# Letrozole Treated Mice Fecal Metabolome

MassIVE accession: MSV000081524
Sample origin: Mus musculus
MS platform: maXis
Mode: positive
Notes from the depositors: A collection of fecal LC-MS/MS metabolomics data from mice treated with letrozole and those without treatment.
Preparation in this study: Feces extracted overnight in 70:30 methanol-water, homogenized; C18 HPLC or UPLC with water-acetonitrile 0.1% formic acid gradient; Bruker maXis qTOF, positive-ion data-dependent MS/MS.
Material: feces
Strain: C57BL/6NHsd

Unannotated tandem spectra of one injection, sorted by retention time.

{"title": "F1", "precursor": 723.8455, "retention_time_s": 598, "peaks": {"89.0541": 9, "103.0698": 7, "108.0807": 10, "115.0716": 10, "117.0883": 25, "133.0840": 18, "157.1195": 10, "175.1305": 28, "197.1177": 8, "205.1264": 9, "233.1750": 19, "258.8370": 8, "283.1805": 11, "291.2115": 21, "337.1004": 100, "338.1088": 17, "347.1969": 14, "365.1407": 14, "367.2803": 10, "379.2524": 9, "381.2565": 8, "395.2481": 7, "407.3228": 11, "433.2863": 14, "449.2697": 13, "493.3060": 7, "521.3287": 7, "678.7921": 7}}

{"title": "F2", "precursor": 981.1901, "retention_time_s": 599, "peaks": {"99.0765": 18, "117.0858": 65, "133.0797": 26, "157.1174": 33, "158.1229": 14, "175.1328": 89, "233.1695": 42, "291.2184": 28, "297.1842": 13, "304.6816": 13, "319.7297": 15, "321.7409": 14, "325.7090": 16, "331.2545": 15, "355.2250": 15, "447.3023": 21, "494.8193": 15, "505.3268": 15, "535.3102": 13, "546.3802": 13, "657.4698": 13, "732.5281": 14, "756.5328": 14, "900.5884": 14, "976.6975": 14, "978.7161": 47, "979.2098": 51, "981.1914": 100}}

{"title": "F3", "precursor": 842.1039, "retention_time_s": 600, "peaks": {"115.0724": 21, "117.0868": 86, "157.1183": 28, "159.1295": 17, "175.1311": 69, "186.1227": 12, "215.1408": 20, "215.1700": 14, "231.1590": 19, "233.1729": 100, "244.1629": 16, "251.1875": 12, "291.2150": 16, "302.2076": 16, "349.2579": 21, "367.2594": 12, "389.2692": 21, "447.2872": 38, "505.3306": 15, "558.4265": 17, "621.4266": 25, "679.4554": 16, "735.4788": 12, "737.4958": 16, "795.5459": 12, "839.6248": 21, "840.1279": 17, "842.1055": 45}}

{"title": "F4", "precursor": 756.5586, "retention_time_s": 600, "peaks": {"147.0987": 5, "175.1251": 4, "177.1134": 7, "233.1740": 8, "269.1267": 4, "337.1035": 18, "338.1009": 9, "339.3029": 5, "365.1298": 5, "415.2538": 6, "438.2799": 4, "445.2286": 8, "447.2921": 6, "481.2598": 8, "483.2986": 8, "505.3330": 8, "512.8051": 5, "549.3452": 8, "593.3898": 4, "600.3786": 4, "622.4155": 5, "636.3863": 5, "677.4387": 4, "679.4736": 5, "723.4977": 5, "727.4570": 6, "737.5034": 5, "756.5583": 100}}

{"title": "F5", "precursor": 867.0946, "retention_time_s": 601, "peaks": {"99.0751": 14, "101.0917": 15, "115.0696": 25, "117.0878": 42, "157.1191": 29, "158.1203": 12, "159.1347": 16, "175.1279": 29, "186.1212": 23, "215.1434": 14, "233.1732": 38, "273.1887": 24, "291.2152": 34, "299.7047": 13, "302.2076": 13, "371.2361": 14, "375.2339": 22, "389.2483": 26, "447.2864": 24, "607.4030": 24, "621.4182": 15, "665.4449": 24, "723.4795": 14, "737.4941": 14, "864.1132": 39, "864.6169": 98, "865.1216": 46, "867.0972": 100}}

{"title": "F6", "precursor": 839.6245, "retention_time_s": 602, "peaks": {"115.0706": 30, "117.0863": 54, "157.1188": 65, "175.1287": 100, "186.1221": 18, "197.1131": 15, "215.1404": 21, "215.1599": 24, "233.1711": 88, "234.1759": 14, "244.1632": 38, "291.2130": 47, "302.2050": 27, "309.2292": 20, "349.2588": 14, "360.2483": 15, "389.2487": 21, "407.2947": 17, "447.2918": 33, "465.3433": 15, "505.3384": 42, "563.3730": 22, "616.4671": 14, "621.4194": 27, "674.4969": 16, "679.4583": 30, "737.4955": 13, "839.6233": 32}}

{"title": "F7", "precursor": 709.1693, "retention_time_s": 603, "peaks": {"87.0393": 3, "115.0713": 4, "117.0868": 9, "133.0800": 3, "157.1176": 4, "175.1295": 12, "185.1118": 2, "219.1579": 3, "226.9481": 3, "233.1727": 8, "235.1517": 2, "283.1764": 3, "291.2171": 4, "327.1903": 2, "347.2073": 2, "365.1349": 100, "366.1386": 22, "367.1387": 4, "391.2231": 2, "405.2451": 2, "406.2522": 2, "439.2722": 2, "463.2838": 2, "637.4108": 2, "681.4409": 2}}

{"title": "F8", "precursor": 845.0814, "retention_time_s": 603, "peaks": {"99.0755": 12, "117.0863": 44, "157.1195": 22, "159.1339": 12, "175.1280": 28, "186.1201": 39, "206.1382": 18, "215.1418": 37, "233.1725": 35, "244.1626": 25, "273.1830": 25, "302.2058": 17, "331.2133": 13, "389.2485": 21, "390.2567": 15, "447.2936": 17, "448.2870": 14, "505.3385": 23, "563.3738": 27, "621.4171": 29, "622.4211": 11, "679.4601": 27, "737.4947": 12, "795.5433": 19, "842.1034": 25, "842.6068": 43, "843.1090": 25, "845.0806": 100}}

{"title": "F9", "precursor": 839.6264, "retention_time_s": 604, "peaks": {"117.0871": 65, "157.1210": 54, "175.1311": 100, "186.1214": 69, "204.1513": 26, "215.1431": 59, "233.1744": 86, "244.1636": 33, "270.7096": 21, "273.1824": 23, "291.2162": 68, "302.2032": 32, "309.2267": 25, "331.2088": 21, "349.2585": 40, "389.2549": 38, "407.3007": 27, "425.3103": 21, "447.2928": 20, "505.3343": 25, "563.3802": 25, "616.4726": 22, "621.4160": 28, "679.4536": 22, "737.4989": 21, "795.5468": 22, "831.6160": 22, "839.6241": 38}}

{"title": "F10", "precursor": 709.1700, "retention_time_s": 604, "peaks": {"101.0934": 3, "115.0729": 8, "116.0745": 2, "117.0873": 10, "133.0824": 5, "135.0982": 2, "157.1194": 3, "158.1209": 3, "175.1294": 14, "176.1342": 3, "177.1139": 3, "191.1251": 3, "195.1474": 2, "215.1658": 4, "226.9529": 3, "233.1742": 15, "291.2141": 6, "331.2437": 3, "361.2199": 5, "365.1351": 100, "366.1401": 24, "367.1422": 4, "447.2921": 3, "463.2772": 3, "563.3761": 3, "621.4135": 2, "637.4125": 3, "679.4705": 2}}

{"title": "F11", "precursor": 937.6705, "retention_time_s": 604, "peaks": {"115.0727": 23, "117.0867": 47, "145.0876": 16, "157.1180": 38, "173.1112": 20, "175.1289": 75, "186.1233": 24, "195.1443": 18, "233.1682": 44, "234.1773": 22, "243.1573": 17, "249.1660": 18, "273.1848": 26, "288.2184": 15, "291.2215": 28, "309.2373": 23, "338.1013": 17, "349.2522": 29, "407.2942": 18, "465.3476": 22, "505.3404": 22, "574.4096": 18, "637.4169": 16, "753.5007": 18, "934.6995": 39, "935.1953": 39, "935.6912": 48, "937.6693": 100}}

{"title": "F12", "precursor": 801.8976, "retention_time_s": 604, "peaks": {"99.0753": 14, "115.0716": 63, "117.0878": 100, "133.0813": 26, "157.1183": 60, "168.0342": 12, "175.1297": 81, "177.1077": 13, "191.1223": 13, "206.1435": 19, "233.1736": 75, "234.1824": 19, "239.1452": 15, "273.1967": 13, "291.2198": 28, "297.1830": 13, "349.2563": 26, "355.2403": 14, "429.2662": 16, "447.3054": 18, "476.2977": 13, "507.3195": 14, "546.3538": 16, "554.0018": 14, "737.5085": 13, "755.4756": 16, "795.5482": 13, "801.8942": 17}}

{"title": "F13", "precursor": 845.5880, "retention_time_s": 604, "peaks": {"117.0873": 38, "157.1216": 35, "159.1361": 31, "175.1315": 52, "186.1223": 86, "215.1434": 53, "233.1736": 51, "244.1615": 37, "291.2185": 28, "302.2081": 25, "331.2318": 22, "360.7514": 22, "389.2512": 59, "447.2985": 53, "505.3320": 34, "563.3724": 33, "564.3781": 24, "621.4210": 58, "622.4213": 27, "679.4581": 46, "737.5020": 36, "738.5068": 26, "795.5389": 33, "842.1052": 96, "842.6082": 78, "843.1113": 98, "843.6185": 22, "845.5844": 100}}

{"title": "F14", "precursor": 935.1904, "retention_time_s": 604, "peaks": {"87.0398": 36, "99.0751": 27, "115.0699": 37, "117.0895": 29, "159.1325": 30, "175.1310": 100, "206.1376": 26, "223.1611": 15, "233.1730": 65, "270.7114": 20, "273.1830": 25, "274.1847": 16, "288.1895": 16, "293.1974": 19, "302.2058": 16, "325.2199": 23, "328.7543": 20, "331.2334": 16, "386.7996": 16, "405.2443": 14, "434.2776": 15, "453.3380": 16, "525.3471": 15, "632.4610": 14, "696.4495": 15, "865.6498": 15, "926.1877": 24, "935.1991": 54}}

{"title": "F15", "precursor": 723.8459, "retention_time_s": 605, "peaks": {"87.0410": 18, "99.0740": 16, "101.0900": 23, "108.0814": 14, "115.0719": 30, "117.0868": 80, "133.0826": 24, "157.1183": 46, "175.1300": 100, "176.1331": 13, "186.1188": 15, "215.1393": 13, "215.1627": 27, "233.1721": 95, "235.1555": 17, "283.1707": 13, "291.2160": 22, "337.1000": 15, "371.2290": 27, "391.2408": 13, "393.2093": 17, "407.3047": 17, "451.2455": 13, "505.3336": 19, "563.3815": 15, "621.4236": 19, "679.4553": 13, "683.4222": 15}}

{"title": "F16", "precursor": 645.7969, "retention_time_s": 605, "peaks": {"115.0715": 28, "117.0879": 100, "157.1158": 17, "175.1308": 79, "176.1342": 10, "177.1092": 14, "195.1186": 11, "215.1430": 14, "215.1613": 13, "233.1753": 36, "235.1526": 15, "291.2119": 19, "313.1918": 12, "332.2099": 11, "337.1012": 15, "367.2682": 12, "369.2484": 12, "389.2498": 26, "447.2950": 22, "448.2926": 11, "449.2670": 12, "560.3922": 11, "563.3853": 20, "564.3930": 13, "565.3610": 17, "621.4177": 20, "623.4088": 11, "624.4072": 11}}

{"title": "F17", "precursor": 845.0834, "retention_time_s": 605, "peaks": {"117.0876": 15, "157.1199": 25, "175.1322": 20, "186.1219": 37, "215.1397": 24, "233.1735": 16, "244.1627": 26, "273.1832": 23, "291.2132": 17, "302.2033": 17, "331.2215": 11, "389.2499": 15, "447.2947": 23, "503.3160": 9, "505.3350": 22, "561.3589": 8, "563.3737": 24, "564.3791": 13, "621.4188": 19, "622.4150": 9, "679.4576": 16, "737.4998": 15, "738.5112": 10, "795.5364": 14, "842.1078": 32, "842.6039": 48, "843.1070": 27, "845.0845": 100}}

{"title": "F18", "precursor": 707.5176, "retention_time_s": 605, "peaks": {"115.0714": 7, "117.0860": 13, "133.0802": 3, "157.1182": 11, "159.1343": 3, "175.1297": 22, "177.1084": 3, "197.1106": 3, "215.1607": 4, "231.1606": 3, "233.1710": 21, "291.2138": 8, "337.0982": 5, "339.2408": 3, "349.2633": 3, "365.1346": 100, "366.1363": 26, "407.3073": 3, "433.2801": 3, "488.3248": 3, "504.3334": 3, "505.3404": 4, "546.3745": 3, "549.3646": 3, "563.3788": 5, "586.4116": 3, "609.3784": 3, "697.4269": 3}}

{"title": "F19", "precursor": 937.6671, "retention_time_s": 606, "peaks": {"115.0719": 37, "117.0877": 48, "133.0827": 14, "157.1186": 20, "159.1359": 30, "175.1300": 28, "177.1487": 14, "191.2453": 16, "206.1402": 16, "225.1690": 14, "233.1703": 49, "244.1698": 14, "290.7338": 15, "291.2108": 43, "347.2125": 15, "349.2560": 19, "407.3011": 14, "437.3229": 16, "464.8411": 15, "482.3534": 20, "505.3391": 16, "563.3759": 15, "690.5151": 15, "929.6696": 18, "934.6915": 40, "935.1801": 63, "935.6793": 35, "937.6696": 100}}

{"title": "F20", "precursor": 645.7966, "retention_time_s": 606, "peaks": {"115.0705": 44, "117.0879": 81, "133.0823": 23, "157.1185": 70, "164.9146": 17, "175.1304": 100, "177.1085": 20, "186.1179": 23, "215.1593": 20, "233.1717": 58, "234.1727": 19, "267.1776": 15, "291.2133": 38, "311.2088": 16, "337.1007": 43, "349.2594": 27, "389.2450": 37, "391.2243": 30, "447.2922": 29, "449.2703": 21, "505.3365": 36, "507.3176": 28, "555.8682": 17, "563.3795": 18, "621.4161": 25, "623.3974": 23, "643.4794": 22, "644.0836": 17}}

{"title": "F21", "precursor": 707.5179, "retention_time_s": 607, "peaks": {"99.0767": 4, "108.0798": 5, "115.0723": 11, "117.0869": 22, "133.0872": 6, "157.1191": 10, "158.1228": 4, "173.1130": 4, "175.1297": 35, "186.1203": 5, "197.1126": 4, "215.1618": 7, "233.1722": 21, "291.2130": 6, "327.1993": 4, "349.2566": 6, "365.1341": 100, "366.1357": 22, "367.1490": 5, "389.2502": 3, "405.2437": 4, "447.2839": 5, "477.2928": 4, "505.3214": 4, "523.3053": 4, "621.4149": 5, "639.3976": 4, "651.4155": 4}}

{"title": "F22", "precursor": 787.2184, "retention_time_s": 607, "peaks": {"99.0787": 33, "101.0933": 13, "115.0719": 49, "117.0864": 100, "157.1201": 45, "173.1114": 15, "175.1295": 54, "177.1062": 17, "215.1658": 14, "233.1700": 65, "234.1759": 18, "239.1471": 17, "279.1750": 13, "291.2163": 48, "293.1925": 15, "337.1072": 17, "341.2173": 21, "365.1281": 26, "383.2722": 15, "429.2610": 14, "439.2892": 15, "445.2300": 22, "590.4232": 14, "653.4215": 12, "679.4771": 18, "769.4948": 14, "783.8900": 14, "784.5311": 16}}

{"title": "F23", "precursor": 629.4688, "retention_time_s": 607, "peaks": {"99.0737": 33, "115.0710": 40, "117.0861": 95, "118.0925": 26, "133.0812": 23, "157.1203": 44, "173.1143": 23, "175.1295": 90, "194.1144": 27, "215.1441": 27, "233.1718": 100, "249.1701": 27, "291.2165": 18, "325.2202": 21, "339.2343": 19, "365.2455": 19, "367.2627": 22, "371.2373": 25, "389.2455": 38, "405.2434": 29, "447.2922": 30, "463.2861": 44, "505.3248": 27, "521.3311": 29, "563.3749": 26, "579.3691": 30, "621.4344": 28, "629.4654": 24}}

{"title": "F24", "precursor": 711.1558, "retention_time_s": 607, "peaks": {"87.0383": 13, "117.0885": 48, "133.0813": 17, "157.1189": 35, "175.1289": 54, "177.1114": 11, "197.1107": 10, "233.1728": 42, "234.1712": 10, "291.2144": 15, "292.2148": 12, "337.0976": 10, "349.1819": 11, "349.2558": 12, "365.1351": 100, "366.1385": 44, "367.1334": 15, "369.2566": 12, "389.2499": 12, "447.2893": 12, "491.3162": 10, "521.3213": 11, "563.3736": 10, "621.4326": 12, "667.4286": 10, "679.4683": 20, "697.4392": 10, "709.4641": 10}}

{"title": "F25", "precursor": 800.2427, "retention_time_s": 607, "peaks": {"99.0759": 26, "115.0709": 22, "117.0869": 63, "118.0928": 15, "133.0836": 22, "157.1199": 37, "175.1303": 100, "176.1332": 11, "177.1072": 14, "192.1575": 12, "203.1269": 9, "215.1642": 14, "233.1725": 45, "291.2161": 13, "302.2025": 15, "349.2563": 15, "362.9300": 9, "427.2765": 10, "563.3665": 11, "614.4454": 10, "621.4122": 11, "679.4557": 14, "692.4897": 9, "769.4986": 9, "777.5140": 11, "795.5430": 15, "796.5767": 9, "797.5159": 12}}

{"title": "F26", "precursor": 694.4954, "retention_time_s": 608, "peaks": {"87.0389": 18, "99.0770": 16, "115.0717": 28, "117.0866": 79, "133.0816": 27, "157.1184": 52, "159.1374": 14, "175.1315": 74, "176.1342": 13, "195.1210": 13, "215.1478": 10, "233.1731": 100, "234.1755": 19, "255.1526": 12, "283.1762": 11, "291.2127": 23, "331.2204": 11, "341.2186": 12, "367.2687": 12, "391.2282": 13, "521.3282": 12, "549.3681": 11, "563.3800": 11, "621.4088": 10, "623.3944": 10, "637.4105": 12, "651.4261": 9, "679.4723": 13}}

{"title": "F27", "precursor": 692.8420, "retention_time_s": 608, "peaks": {"87.0392": 23, "89.0539": 14, "115.0717": 32, "117.0871": 67, "157.1177": 41, "175.1294": 100, "177.1069": 17, "191.1253": 15, "215.1596": 16, "225.1730": 13, "231.1576": 15, "233.1703": 68, "234.1770": 30, "255.1553": 14, "263.1820": 16, "283.1732": 15, "291.2142": 23, "309.2214": 13, "357.2840": 17, "435.2569": 19, "447.2945": 15, "463.2894": 14, "505.3315": 26, "521.3353": 20, "551.3453": 13, "563.3723": 16, "621.4180": 20, "679.4683": 14}}

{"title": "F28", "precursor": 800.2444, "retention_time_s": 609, "peaks": {"115.0709": 19, "117.0882": 100, "133.0830": 21, "157.1206": 58, "159.1326": 18, "175.1302": 83, "176.1311": 13, "177.1109": 14, "191.1194": 16, "215.1634": 16, "233.1727": 91, "291.2142": 18, "337.0962": 20, "349.2584": 29, "407.2952": 16, "420.2693": 19, "425.3204": 14, "429.2922": 15, "460.3484": 14, "465.3411": 19, "489.3306": 17, "505.3322": 13, "563.3801": 15, "565.4077": 15, "578.8690": 13, "634.4662": 13, "647.4466": 12, "647.9228": 14}}

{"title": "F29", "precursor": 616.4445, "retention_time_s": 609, "peaks": {"87.0409": 17, "99.0752": 15, "115.0722": 35, "117.0874": 100, "157.1175": 19, "175.1286": 68, "186.1208": 22, "205.1470": 18, "233.1715": 54, "234.1725": 13, "252.8728": 12, "331.2058": 12, "337.1069": 12, "342.2196": 11, "361.2179": 12, "389.2478": 28, "419.2632": 22, "420.2622": 15, "447.2926": 31, "448.2885": 11, "477.3072": 14, "491.3228": 11, "505.3244": 28, "535.3466": 23, "563.3710": 27, "593.3851": 11, "607.4005": 14, "614.4926": 13}}

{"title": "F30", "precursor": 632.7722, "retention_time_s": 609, "peaks": {"115.0737": 57, "115.0926": 16, "117.0871": 100, "133.0814": 35, "157.1215": 19, "175.1303": 75, "191.1246": 33, "215.1444": 37, "226.9487": 16, "233.1721": 73, "234.1744": 23, "291.2124": 27, "325.2273": 16, "331.2065": 21, "337.0991": 38, "389.2475": 53, "405.2469": 33, "409.2793": 17, "446.2954": 22, "447.2879": 38, "463.2877": 25, "505.3270": 28, "506.3543": 16, "521.3298": 26, "563.3715": 34, "564.3813": 18, "579.3714": 46, "621.4206": 53}}

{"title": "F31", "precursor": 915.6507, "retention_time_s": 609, "peaks": {"99.0768": 13, "101.0913": 31, "115.0698": 26, "117.0873": 40, "133.0815": 17, "157.1190": 63, "175.1298": 82, "176.1321": 12, "186.1204": 25, "201.1267": 13, "206.1390": 13, "215.1444": 17, "233.1745": 42, "244.1588": 15, "263.1831": 14, "349.2563": 24, "379.2664": 17, "407.3070": 14, "425.3097": 15, "588.4324": 14, "704.5044": 14, "709.4753": 16, "762.5573": 13, "767.5298": 13, "912.6712": 37, "913.1747": 29, "913.6740": 16, "915.6532": 100}}

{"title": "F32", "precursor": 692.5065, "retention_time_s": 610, "peaks": {"87.0397": 15, "99.0756": 30, "115.0714": 35, "117.0868": 100, "133.0824": 15, "157.1192": 32, "175.1294": 84, "186.1180": 14, "191.1192": 12, "215.1615": 16, "226.9460": 13, "233.1707": 63, "234.1744": 14, "283.1695": 15, "291.2191": 22, "305.1520": 16, "337.1037": 13, "349.2566": 13, "357.2792": 25, "389.2528": 14, "433.2704": 14, "447.2959": 20, "521.3379": 12, "535.3378": 12, "563.3815": 13, "593.3837": 12, "653.3991": 21, "665.4528": 16}}

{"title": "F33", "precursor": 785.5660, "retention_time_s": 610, "peaks": {"99.0763": 23, "115.0718": 23, "117.0875": 61, "133.0813": 17, "157.1194": 70, "175.1301": 100, "177.1109": 13, "215.1633": 12, "221.1310": 12, "224.1278": 16, "233.1736": 70, "239.1473": 15, "274.2113": 12, "282.1645": 14, "291.2169": 30, "311.2037": 15, "337.0974": 19, "349.2552": 22, "356.7329": 12, "365.1351": 26, "381.2404": 13, "397.2755": 11, "404.2435": 15, "465.3420": 13, "477.3060": 11, "599.4303": 13, "618.4460": 13, "766.5102": 13}}

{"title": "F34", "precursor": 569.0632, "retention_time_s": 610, "peaks": {"79.1095": 19, "117.0868": 60, "158.9612": 23, "161.1156": 18, "175.1304": 27, "175.1538": 22, "176.1364": 19, "226.9467": 47, "244.1705": 18, "273.1812": 27, "291.2105": 23, "329.1996": 20, "331.2181": 22, "337.1021": 27, "380.2419": 20, "389.2469": 100, "429.2853": 34, "438.2929": 21, "438.7922": 22, "442.3499": 20, "447.2903": 95, "484.9582": 20, "496.3246": 21, "505.3284": 82, "545.3608": 19, "561.3641": 19, "563.3760": 28, "567.4095": 19}}

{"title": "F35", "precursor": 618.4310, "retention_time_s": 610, "peaks": {"99.0786": 38, "115.0716": 38, "117.0865": 100, "157.1166": 45, "175.1281": 99, "186.1246": 34, "197.1094": 31, "215.1371": 39, "233.1695": 73, "273.1869": 34, "291.2156": 34, "313.1969": 30, "337.0999": 49, "361.2206": 50, "389.2481": 51, "409.2592": 29, "419.2614": 61, "420.2715": 31, "433.2737": 40, "447.2899": 89, "448.2862": 28, "453.3022": 36, "477.3017": 57, "505.3325": 67, "511.3328": 32, "535.3421": 57, "563.3771": 57, "593.3826": 43}}

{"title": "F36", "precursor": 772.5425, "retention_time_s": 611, "peaks": {"87.0390": 13, "89.0554": 17, "99.0756": 21, "100.0803": 11, "108.0847": 14, "115.0716": 19, "117.0866": 100, "118.0898": 17, "157.1211": 46, "159.1348": 16, "175.1300": 99, "177.1097": 18, "215.1613": 21, "217.1150": 12, "233.1727": 67, "239.1474": 11, "283.1808": 11, "287.1985": 11, "291.2166": 36, "337.1039": 13, "338.1101": 14, "365.2496": 17, "407.2957": 17, "417.3016": 12, "479.2894": 11, "509.2803": 11, "667.4163": 12, "769.4897": 12}}

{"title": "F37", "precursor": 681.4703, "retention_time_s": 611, "peaks": {"117.0876": 4, "157.1183": 3, "175.1277": 3, "233.1716": 6, "337.1017": 50, "338.1050": 8, "365.1330": 100, "366.1381": 21, "367.1415": 4}}

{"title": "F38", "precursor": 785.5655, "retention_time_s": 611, "peaks": {"99.0770": 17, "101.0886": 14, "115.0712": 43, "117.0616": 11, "117.0866": 64, "133.0812": 33, "157.1184": 38, "158.1204": 13, "159.1335": 30, "175.1288": 100, "210.1179": 12, "221.1394": 20, "233.1712": 82, "253.1584": 12, "291.2174": 38, "327.2022": 18, "337.0998": 23, "349.2648": 19, "365.1317": 31, "445.2302": 19, "447.2906": 23, "504.3322": 15, "655.9097": 13, "692.4777": 11, "709.4780": 14, "711.4510": 16, "737.4948": 12, "753.1405": 12}}

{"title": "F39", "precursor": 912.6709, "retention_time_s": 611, "peaks": {"97.0585": 16, "99.0777": 23, "117.0862": 40, "157.1193": 51, "175.1286": 66, "176.1288": 26, "186.1165": 20, "215.1527": 18, "223.1496": 20, "233.1733": 100, "235.1550": 16, "244.1610": 20, "281.1991": 14, "291.2117": 19, "291.7207": 18, "302.2013": 16, "309.2331": 15, "349.2613": 17, "389.2507": 14, "389.2896": 14, "419.2548": 15, "473.8663": 14, "477.3055": 22, "606.3893": 14, "651.4339": 19, "709.4805": 20, "737.4885": 21, "912.6713": 59}}

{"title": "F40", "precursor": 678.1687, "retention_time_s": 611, "peaks": {"117.0878": 4, "157.1177": 3, "175.1313": 6, "233.1741": 5, "337.1028": 44, "338.1076": 9, "365.1334": 100, "366.1366": 21, "367.1412": 3}}

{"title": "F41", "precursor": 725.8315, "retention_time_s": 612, "peaks": {"99.0759": 13, "115.0694": 16, "117.0879": 100, "157.1192": 36, "159.1345": 22, "175.1284": 50, "176.1292": 11, "195.1001": 12, "233.1706": 69, "291.2182": 17, "292.2173": 12, "337.1033": 30, "349.2523": 13, "367.2689": 12, "371.2236": 12, "447.2940": 19, "448.2924": 13, "469.2904": 14, "491.3295": 12, "505.3344": 27, "509.3115": 19, "563.3723": 24, "567.3323": 12, "621.4200": 14, "622.4196": 13, "677.4232": 13, "679.4606": 13, "683.4194": 17}}

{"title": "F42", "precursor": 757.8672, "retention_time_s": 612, "peaks": {"87.0388": 22, "99.0773": 15, "115.0720": 25, "117.0875": 88, "133.0845": 13, "157.1197": 69, "159.1364": 16, "173.1133": 12, "175.1310": 100, "177.1066": 11, "186.1207": 21, "194.1229": 14, "195.1203": 14, "233.1702": 42, "234.1709": 17, "235.1520": 12, "291.2142": 28, "337.1028": 81, "338.1010": 10, "365.1322": 13, "377.2150": 13, "379.2357": 12, "445.2359": 27, "709.4781": 11, "711.4456": 11, "725.4629": 11, "754.4991": 12, "755.4922": 13}}

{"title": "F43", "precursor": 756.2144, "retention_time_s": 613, "peaks": {"87.0372": 31, "117.0859": 57, "133.0827": 36, "147.0967": 22, "157.1183": 87, "173.1109": 15, "175.1307": 100, "176.1304": 14, "195.1176": 20, "233.1736": 75, "291.2160": 37, "327.1975": 14, "337.1029": 67, "338.1003": 18, "339.2371": 17, "349.2573": 23, "367.2723": 14, "445.2326": 26, "449.2729": 16, "507.3155": 17, "516.8599": 19, "530.4002": 19, "563.3750": 15, "574.4096": 14, "595.3701": 14, "697.4354": 15, "712.4360": 15, "754.5272": 15}}

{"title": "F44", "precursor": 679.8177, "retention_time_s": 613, "peaks": {"117.0868": 5, "157.1163": 2, "175.1304": 5, "233.1713": 5, "337.1025": 48, "338.1071": 8, "365.1338": 100, "366.1378": 23, "367.1382": 2}}

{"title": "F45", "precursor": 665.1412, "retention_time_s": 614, "peaks": {"115.0734": 18, "117.0867": 67, "133.0836": 17, "157.1183": 49, "175.1288": 100, "186.1184": 15, "191.1220": 12, "215.1547": 17, "221.1357": 18, "230.1491": 12, "233.1703": 69, "234.1792": 30, "273.1836": 13, "291.2108": 42, "337.1007": 31, "349.2573": 18, "353.0812": 16, "371.2278": 11, "407.3027": 12, "419.2642": 22, "447.2891": 21, "477.2986": 15, "505.3332": 16, "563.3837": 14, "565.3571": 19, "579.3679": 12, "621.4261": 16, "637.4149": 12}}

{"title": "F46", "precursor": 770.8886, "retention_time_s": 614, "peaks": {"87.0386": 23, "99.0761": 22, "101.0909": 18, "115.0704": 48, "117.0872": 85, "133.0820": 39, "157.1194": 65, "158.1244": 15, "159.1340": 32, "175.1316": 100, "177.1098": 15, "191.1260": 23, "197.1138": 12, "215.1681": 16, "233.1708": 94, "234.1776": 25, "273.2123": 14, "291.2139": 37, "337.1010": 24, "349.2513": 15, "367.2303": 17, "459.2768": 12, "476.3357": 14, "487.3183": 13, "489.2943": 14, "537.3229": 12, "621.4095": 17, "753.4932": 20}}

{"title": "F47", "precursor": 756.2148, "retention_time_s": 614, "peaks": {"99.0735": 12, "101.0911": 20, "115.0710": 28, "117.0869": 100, "133.0811": 56, "147.0982": 13, "157.1179": 57, "159.1306": 13, "175.1285": 100, "186.1210": 17, "195.1471": 17, "197.1129": 20, "231.1580": 12, "233.1718": 66, "239.1416": 16, "244.1627": 17, "291.2138": 32, "297.1881": 16, "337.0994": 42, "349.2570": 17, "389.2310": 14, "396.2538": 16, "445.2321": 22, "474.3289": 16, "637.4138": 22, "676.4882": 12, "695.4614": 20, "697.7949": 13}}

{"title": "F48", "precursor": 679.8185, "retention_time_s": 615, "peaks": {"115.0716": 3, "117.0866": 6, "157.1178": 4, "175.1290": 7, "233.1727": 5, "337.1026": 45, "338.1050": 9, "365.1341": 100, "366.1382": 21, "367.1397": 4}}

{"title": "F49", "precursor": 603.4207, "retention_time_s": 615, "peaks": {"115.0709": 49, "117.0881": 65, "157.1220": 41, "175.1309": 100, "186.1195": 48, "215.1629": 23, "219.1559": 22, "233.1723": 48, "244.1619": 24, "291.2137": 34, "317.1898": 21, "337.1028": 23, "365.1341": 35, "375.2384": 42, "380.2534": 22, "389.2525": 60, "407.2986": 24, "431.7754": 27, "433.2755": 74, "445.2723": 26, "447.2986": 63, "448.3074": 24, "491.3162": 40, "503.3191": 34, "505.3336": 45, "549.3734": 59, "563.3539": 26, "563.3785": 32}}

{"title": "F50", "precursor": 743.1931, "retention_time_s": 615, "peaks": {"99.0746": 12, "115.0682": 24, "117.0877": 100, "133.0826": 20, "157.1170": 50, "158.1266": 13, "175.1314": 86, "176.1394": 13, "215.1609": 31, "216.1283": 14, "226.9469": 21, "233.1718": 25, "239.1377": 12, "273.2065": 17, "291.2095": 19, "333.1860": 11, "347.1992": 24, "405.2452": 16, "421.2448": 13, "430.3050": 13, "507.3078": 13, "523.3524": 12, "551.3391": 14, "673.4917": 12, "725.4760": 13, "737.5100": 19, "740.5524": 30, "741.5676": 14}}

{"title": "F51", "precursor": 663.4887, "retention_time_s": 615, "peaks": {"87.0382": 14, "99.0762": 14, "108.0797": 26, "115.0717": 23, "117.0861": 100, "118.0924": 15, "157.1179": 41, "175.1296": 94, "186.1198": 15, "197.1109": 34, "205.1426": 19, "215.1551": 22, "233.1710": 70, "291.2137": 26, "349.2570": 25, "389.2520": 14, "419.2576": 17, "438.2992": 14, "447.2909": 24, "459.3047": 14, "477.3047": 22, "489.3187": 14, "505.3365": 31, "507.3181": 14, "521.3175": 14, "563.3698": 32, "651.4247": 15, "661.5039": 14}}
